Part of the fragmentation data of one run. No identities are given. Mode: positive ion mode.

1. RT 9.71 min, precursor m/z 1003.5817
659.284 <100> 660.291 <44> 367.283 <28> 1003.573 <12> 661.297 <11>
677.288 <8> 660.367 <7> 367.242 <7> 685.444 <5> 369.294 <5>

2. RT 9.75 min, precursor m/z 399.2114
399.212 <100> 147.117 <31> 365.146 <27> 376.652 <18> 374.155 <14>
356.145 <13> 374.657 <12> 107.084 <8> 363.336 <8> 368.884 <8>
392.986 <8> 133.100 <7> 239.934 <7> 299.906 <7> 385.661 <7>
366.769 <7> 356.656 <6> 112.992 <6> 299.230 <6> 366.143 <6>
377.160 <6> 281.205 <6> 268.927 <5> 355.259 <5> 297.210 <5>
371.236 <5>

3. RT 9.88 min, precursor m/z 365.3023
365.301 <100> 294.232 <8> 301.203 <8> 258.245 <7> 313.195 <6>
295.203 <6> 257.252 <5> 276.339 <5> 354.058 <5> 362.810 <5>
303.230 <5> 300.884 <5> 285.232 <5> 331.214 <4> 358.279 <4>
363.239 <4>

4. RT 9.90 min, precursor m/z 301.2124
301.211 <100> 258.250 <30> 257.252 <13> 276.268 <8> 259.248 <6>
240.241 <5> 275.267 <4> 239.233 <4> 188.176 <3>

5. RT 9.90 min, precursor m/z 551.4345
549.339 <100> 313.204 <49> 331.217 <48> 295.193 <34> 413.349 <25>
422.354 <18> 404.851 <17> 377.195 <16> 303.236 <14> 303.746 <13>
551.429 <12> 332.223 <12> 423.352 <11> 257.243 <11> 285.228 <10>
314.202 <10> 371.108 <10> 422.854 <9> 225.076 <8> 299.197 <8>
413.845 <7> 437.214 <7> 296.195 <7> 285.730 <7> 536.982 <7>
489.317 <6> 382.692 <6> 404.342 <6>

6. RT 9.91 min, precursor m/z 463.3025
463.303 <100> 313.202 <14> 413.348 <11> 443.159 <9> 423.312 <9>
351.175 <9> 331.215 <8> 200.944 <7> 203.146 <7> 423.151 <7>
461.201 <7> 395.270 <7> 334.210 <7> 297.221 <6> 340.269 <6>
432.838 <6> 425.139 <6> 295.195 <5> 303.228 <5> 336.080 <4>

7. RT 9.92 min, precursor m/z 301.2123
301.210 <100> 258.252 <15> 257.253 <8> 212.235 <7> 212.919 <7>
269.925 <6> 236.114 <5> 276.265 <5> 178.835 <5> 259.263 <4>

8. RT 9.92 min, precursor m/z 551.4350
549.339 <100> 313.206 <71> 331.217 <53> 413.346 <40> 422.352 <31>
551.437 <27> 295.194 <25> 413.844 <17> 404.848 <15> 422.852 <14>
404.340 <13> 377.200 <13> 294.236 <12> 419.190 <11> 414.341 <10>
179.075 <10> 405.336 <9> 548.375 <9> 257.247 <9> 121.062 <8>
314.208 <8> 355.080 <8> 265.066 <7> 331.260 <7> 489.301 <7>
296.203 <7> 252.120 <6> 157.124 <6>

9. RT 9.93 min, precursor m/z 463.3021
463.302 <100> 331.215 <17> 313.205 <13> 295.192 <12> 443.164 <11>
241.158 <8> 309.039 <7> 313.326 <7> 444.191 <7> 331.260 <7>
441.336 <7> 322.249 <6> 404.341 <6> 322.741 <5> 425.139 <5>

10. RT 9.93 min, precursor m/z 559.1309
301.212 <100> 559.131 <41> 302.212 <25> 292.260 <6> 303.214 <6>
279.312 <4> 320.225 <4>

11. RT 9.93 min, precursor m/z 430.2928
430.293 <100> 301.213 <17> 331.219 <16> 318.166 <8> 166.100 <7>
390.752 <7> 428.351 <7> 304.195 <7> 146.097 <7> 427.342 <5>
360.930 <5>

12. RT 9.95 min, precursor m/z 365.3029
365.301 <100> 363.287 <90> 257.252 <13> 276.223 <13> 205.110 <9>
295.199 <9> 151.086 <8> 252.095 <8> 331.215 <8> 303.741 <8>
294.230 <7> 334.315 <7> 336.752 <7> 300.888 <7> 325.224 <6>
363.248 <6> 170.972 <6> 152.954 <6> 303.236 <6> 134.938 <5>
301.215 <5> 335.238 <5>

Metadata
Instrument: maXis
Clinical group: chronic periodontitis
Method: C18 reversed-phase UPLC, maXis Q-TOF, positive ESI
Time: month 3 (visit 3)
Data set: Periodontitis
